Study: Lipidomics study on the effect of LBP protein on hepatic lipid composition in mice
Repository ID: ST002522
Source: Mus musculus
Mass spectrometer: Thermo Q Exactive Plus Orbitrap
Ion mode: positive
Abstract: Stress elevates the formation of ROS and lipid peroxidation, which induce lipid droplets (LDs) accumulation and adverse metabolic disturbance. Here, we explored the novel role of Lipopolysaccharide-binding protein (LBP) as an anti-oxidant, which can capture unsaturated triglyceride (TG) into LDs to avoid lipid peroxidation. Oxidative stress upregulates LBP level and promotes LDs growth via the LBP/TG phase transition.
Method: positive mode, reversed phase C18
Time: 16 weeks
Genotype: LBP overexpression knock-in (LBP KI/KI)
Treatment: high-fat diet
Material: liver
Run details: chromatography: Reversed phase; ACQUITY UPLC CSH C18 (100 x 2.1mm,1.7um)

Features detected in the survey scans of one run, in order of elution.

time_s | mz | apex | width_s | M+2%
503 | 575.506 | 6.0e5 | 7 | -
503 | 861.553 | 4.9e5 | 6 | -
503 | 769.503 | 4.3e5 | 7 | -
503 | 905.518 | 3.9e5 | 6 | -
503 | 830.557 | 3.0e5 | 6 | -
503 | 747.521 | 2.0e5 | 6 | -
503 | 791.485 | 1.9e5 | 6 | -
503 | 906.606 | 1.4e5 | 10 | -
503 | 899.502 | 9.5e4 | 6 | -
503 | 973.504 | 9.2e4 | 6 | -
503 | 613.563 | 6.4e4 | 143 | -
504 | 295.264 | 6.4e4 | 155 | -
504 | 446.350 | 6.4e4 | 24 | -
505 | 872.543 | 7.5e5 | 6 | 16
505 | 820.529 | 4.8e5 | 6 | 31
505 | 856.584 | 2.2e5 | 11 | -
505 | 940.531 | 1.8e5 | 6 | -
505 | 866.527 | 1.5e5 | 7 | -
505 | 526.434 | 1.4e5 | 216 | -
505 | 862.513 | 1.3e5 | 4 | -
505 | 934.513 | 1.3e5 | 6 | -
505 | 570.460 | 1.0e5 | 221 | -
505 | 424.365 | 6.9e4 | 180 | -
505 | 436.344 | 6.5e4 | 20 | -
505 | 323.933 | 6.2e4 | 24 | -
507 | 768.558 | 1.3e6 | 7 | 14
507 | 790.533 | 1.7e5 | 6 | -
507 | 750.509 | 1.3e5 | 6 | -
507 | 826.602 | 9.6e4 | 8 | -
507 | 228.270 | 8.5e4 | 233 | -
507 | 380.215 | 8.4e4 | 22 | -
507 | 468.392 | 7.7e4 | 161 | -
507 | 239.150 | 6.7e4 | 20 | -
507 | 370.333 | 6.6e4 | 104 | -
507 | 795.517 | 6.6e4 | 6 | -
507 | 614.487 | 6.2e4 | 18 | -
507 | 246.244 | 6.0e4 | 16 | -
508 | 909.551 | 3.6e5 | 7 | -
508 | 931.532 | 1.6e5 | 6 | -
510 | 904.595 | 5.6e5 | 7 | -
510 | 890.579 | 5.4e5 | 7 | 13
510 | 714.511 | 4.1e5 | 7 | -
510 | 895.535 | 3.7e5 | 6 | -
510 | 627.538 | 3.7e5 | 7 | -
510 | 613.522 | 3.3e5 | 7 | -
510 | 881.761 | 2.5e5 | 6 | -
510 | 600.524 | 1.6e5 | 39 | -
510 | 887.568 | 1.5e5 | 6 | -
510 | 736.492 | 1.2e5 | 6 | -
510 | 880.751 | 1.1e5 | 6 | -
510 | 858.765 | 7.9e4 | 13 | -
510 | 357.301 | 7.7e4 | 53 | -
510 | 273.134 | 6.2e4 | 20 | -
511 | 874.789 | 1.6e6 | 4 | -
511 | 852.805 | 5.6e5 | 4 | -
511 | 854.571 | 5.1e5 | 7 | -
511 | 880.835 | 3.7e5 | 4 | -
511 | 824.774 | 3.2e5 | 6 | -
511 | 452.521 | 1.7e5 | 6 | -
511 | 255.233 | 1.4e5 | 247 | -
511 | 663.457 | 9.8e4 | 390 | -
511 | 922.558 | 8.9e4 | 6 | -
513 | 786.505 | 4.2e5 | 6 | -
513 | 808.486 | 2.0e5 | 6 | -
513 | 362.867 | 6.6e4 | 40 | -
514 | 339.291 | 6.7e5 | 8 | -
514 | 794.573 | 6.0e5 | 8 | 17
514 | 792.579 | 4.1e5 | 7 | -
514 | 797.534 | 3.9e5 | 6 | -
514 | 858.589 | 2.9e5 | 7 | -
514 | 775.552 | 2.1e5 | 6 | -
514 | 819.516 | 2.1e5 | 6 | -
514 | 776.522 | 7.1e4 | 7 | -
515 | 226.953 | 4.5e5 | 201 | -
515 | 738.510 | 3.4e5 | 7 | -
515 | 372.883 | 8.7e4 | 38 | -
517 | 839.532 | 2.2e5 | 7 | -
517 | 836.590 | 1.2e5 | 8 | -
517 | 267.160 | 9.1e4 | 340 | -
518 | 794.514 | 2.0e5 | 6 | -
519 | 876.805 | 1.0e6 | 6 | -
519 | 766.540 | 4.0e5 | 5 | -
519 | 798.536 | 1.9e5 | 10 | -
522 | 860.041 | 9.8e5 | 8 | -
522 | 964.529 | 8.9e5 | 9 | -
522 | 886.513 | 8.0e5 | 9 | -
522 | 865.621 | 6.3e5 | 9 | -
522 | 948.503 | 6.0e5 | 9 | -
522 | 958.513 | 5.2e5 | 9 | -
522 | 286.239 | 5.2e5 | 430 | -
522 | 1026.497 | 3.8e5 | 9 | -
522 | 1033.529 | 3.7e5 | 9 | -
522 | 864.627 | 3.1e5 | 11 | -
523 | 825.544 | 1.6e6 | 5 | -
523 | 817.561 | 1.3e6 | 8 | -
523 | 890.525 | 1.2e6 | 8 | -
523 | 1624.124 | 1.1e6 | 5 | -
523 | 806.158 | 1.0e6 | 8 | -
523 | 1270.306 | 9.8e5 | 5 | -
523 | 422.764 | 8.7e5 | 9 | -
